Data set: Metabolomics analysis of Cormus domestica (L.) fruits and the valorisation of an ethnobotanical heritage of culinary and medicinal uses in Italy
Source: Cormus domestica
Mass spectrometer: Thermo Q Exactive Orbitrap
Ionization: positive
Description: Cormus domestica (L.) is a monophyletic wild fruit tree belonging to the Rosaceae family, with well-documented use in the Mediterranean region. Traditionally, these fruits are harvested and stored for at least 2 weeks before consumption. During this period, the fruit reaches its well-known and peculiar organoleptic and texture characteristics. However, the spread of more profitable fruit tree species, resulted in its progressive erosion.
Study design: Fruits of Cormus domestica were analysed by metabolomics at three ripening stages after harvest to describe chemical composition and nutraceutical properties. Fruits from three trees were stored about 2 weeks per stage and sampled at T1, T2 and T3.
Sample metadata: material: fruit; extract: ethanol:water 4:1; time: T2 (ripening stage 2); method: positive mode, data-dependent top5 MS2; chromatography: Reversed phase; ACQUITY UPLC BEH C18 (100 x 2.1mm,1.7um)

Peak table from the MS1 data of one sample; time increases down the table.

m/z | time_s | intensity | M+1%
310.2350 | 571 | 2.4e6 | -
363.1111 | 571 | 2.3e6 | -
369.1282 | 571 | 2.0e6 | -
121.0282 | 571 | 1.3e6 | -
310.2008 | 571 | 1.1e6 | -
265.1771 | 571 | 1.1e6 | -
387.0776 | 571 | 1.0e6 | -
481.2040 | 571 | 9.3e5 | -
352.2476 | 571 | 8.3e5 | -
251.2003 | 572 | 6.8e6 | -
377.2660 | 572 | 2.7e6 | 21
191.1792 | 572 | 1.4e6 | -
347.2553 | 573 | 1.4e6 | -
258.2790 | 574 | 3.9e6 | -
346.3099 | 574 | 9.1e5 | -
339.2501 | 574 | 8.7e5 | -
348.3258 | 575 | 3.8e6 | -
493.3285 | 575 | 3.0e6 | -
471.3463 | 575 | 1.3e6 | -
293.2448 | 575 | 8.5e5 | -
361.2217 | 575 | 6.6e6 | -
91.0543 | 575 | 2.2e6 | -
83.0815 | 575 | 1.2e6 | -
91.0525 | 575 | 1.1e6 | -
359.2550 | 575 | 1.1e6 | -
315.1957 | 575 | 7.1e5 | -
203.0625 | 575 | 6.6e5 | -
293.1721 | 576 | 2.7e6 | -
495.3442 | 576 | 2.2e6 | 34
333.2030 | 576 | 8.0e5 | -
192.0864 | 576 | 6.7e5 | -
200.2007 | 577 | 7.5e6 | -
222.1825 | 577 | 4.3e6 | -
291.1928 | 577 | 1.5e6 | -
134.9963 | 578 | 7.6e6 | -
293.2085 | 578 | 7.2e6 | 19
285.2421 | 578 | 2.7e6 | -
271.2264 | 578 | 1.6e6 | -
217.1042 | 579 | 9.4e5 | -
159.0650 | 579 | 6.9e5 | -
